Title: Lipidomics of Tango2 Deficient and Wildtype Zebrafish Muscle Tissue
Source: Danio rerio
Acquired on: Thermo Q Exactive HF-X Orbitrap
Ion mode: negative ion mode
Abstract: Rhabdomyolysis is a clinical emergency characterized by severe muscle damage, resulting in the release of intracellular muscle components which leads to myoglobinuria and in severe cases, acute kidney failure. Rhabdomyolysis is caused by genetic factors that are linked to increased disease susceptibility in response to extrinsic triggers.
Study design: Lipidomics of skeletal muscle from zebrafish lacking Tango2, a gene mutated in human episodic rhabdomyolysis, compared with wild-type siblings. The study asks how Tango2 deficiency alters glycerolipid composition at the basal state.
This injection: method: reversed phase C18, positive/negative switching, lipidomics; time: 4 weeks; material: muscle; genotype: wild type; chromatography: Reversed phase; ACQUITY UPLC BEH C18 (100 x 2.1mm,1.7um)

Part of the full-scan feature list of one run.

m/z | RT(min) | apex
587.3820 | 1.47 | 3.8e5
358.2323 | 1.47 | 3.8e5
863.6034 | 1.47 | 3.8e5
429.2869 | 1.47 | 3.7e5
627.3770 | 1.47 | 3.7e5
683.0478 | 1.47 | 3.6e5
527.2298 | 1.47 | 3.3e5
559.3865 | 1.47 | 3.1e5
819.0816 | 1.47 | 3.0e5
374.2458 | 1.49 | 1.3e6
369.2656 | 1.49 | 1.1e6
355.2499 | 1.49 | 1.0e6
301.2024 | 1.49 | 7.2e5
227.1653 | 1.49 | 6.1e5
483.3339 | 1.49 | 5.9e5
497.3496 | 1.49 | 4.5e5
387.0245 | 1.49 | 2.5e5
657.3868 | 1.49 | 2.4e5
545.2402 | 1.49 | 2.3e5
253.2177 | 1.49 | 2.2e5
399.2763 | 1.51 | 1.1e6
465.3232 | 1.51 | 6.3e5
407.2810 | 1.51 | 4.4e5
481.3181 | 1.51 | 4.3e5
529.2463 | 1.51 | 3.4e5
331.1141 | 1.51 | 2.6e5
425.2920 | 1.54 | 8.4e5
291.1637 | 1.54 | 5.0e5
323.2594 | 1.54 | 3.4e5
437.2914 | 1.54 | 3.3e5
599.3824 | 1.54 | 2.9e5
671.4397 | 1.54 | 2.7e5
379.2860 | 1.54 | 2.6e5
628.0433 | 1.54 | 2.3e5
311.2236 | 1.56 | 2.1e6
313.2393 | 1.56 | 1.4e6
283.1377 | 1.56 | 5.2e5
529.3214 | 1.56 | 4.4e5
342.1748 | 1.56 | 3.3e5
282.0985 | 1.56 | 2.6e5
597.3668 | 1.56 | 2.5e5
255.1971 | 1.58 | 2.0e6
218.9182 | 1.58 | 7.8e5
499.1729 | 1.58 | 7.1e5
432.1883 | 1.58 | 7.0e5
351.2545 | 1.58 | 4.5e5
515.3600 | 1.58 | 2.9e5
585.4031 | 1.58 | 2.3e5
295.2284 | 1.61 | 9.4e5
862.6094 | 1.61 | 9.1e5
485.2191 | 1.61 | 5.7e5
447.3127 | 1.63 | 8.2e5
864.5162 | 1.63 | 3.0e5
565.2226 | 1.63 | 2.6e5
270.2160 | 1.63 | 2.3e5
355.1684 | 1.66 | 7.2e5
439.1900 | 1.66 | 4.9e5
256.2001 | 1.66 | 3.8e5
527.3605 | 1.66 | 2.9e5
627.4132 | 1.66 | 2.5e5
356.2531 | 1.66 | 2.3e5
431.1850 | 1.68 | 2.9e6
421.1564 | 1.68 | 1.6e6
863.5545 | 1.68 | 6.7e5
385.1791 | 1.68 | 4.1e5
401.2917 | 1.68 | 2.7e5
611.4182 | 1.68 | 2.3e5
411.0063 | 1.68 | 2.2e5
475.2630 | 1.70 | 2.4e6
427.3075 | 1.70 | 7.3e5
439.3072 | 1.70 | 6.6e5
413.2916 | 1.70 | 6.4e5
343.2495 | 1.70 | 6.0e5
395.2807 | 1.70 | 4.4e5
485.3494 | 1.70 | 4.3e5
326.2421 | 1.70 | 4.1e5
499.3110 | 1.70 | 4.0e5
571.3868 | 1.70 | 3.5e5
323.1690 | 1.70 | 3.4e5
471.3338 | 1.70 | 3.0e5
285.2078 | 1.73 | 2.0e6
269.2129 | 1.73 | 9.5e5
339.2545 | 1.73 | 7.9e5
409.2968 | 1.73 | 6.9e5
441.3230 | 1.73 | 6.7e5
267.1968 | 1.73 | 4.3e5
309.2438 | 1.73 | 4.0e5
382.2065 | 1.73 | 3.0e5
440.9970 | 1.73 | 2.4e5
567.3921 | 1.73 | 2.2e5
451.0187 | 1.73 | 2.1e5
863.6151 | 1.75 | 3.7e5
1075.0785 | 1.75 | 2.6e5
539.3605 | 1.77 | 3.6e5
325.2392 | 1.80 | 1.5e6
500.2795 | 1.80 | 5.1e5
617.2752 | 1.80 | 4.9e5
499.3653 | 1.80 | 3.3e5
341.0036 | 1.80 | 2.9e5
329.2700 | 1.80 | 2.7e5
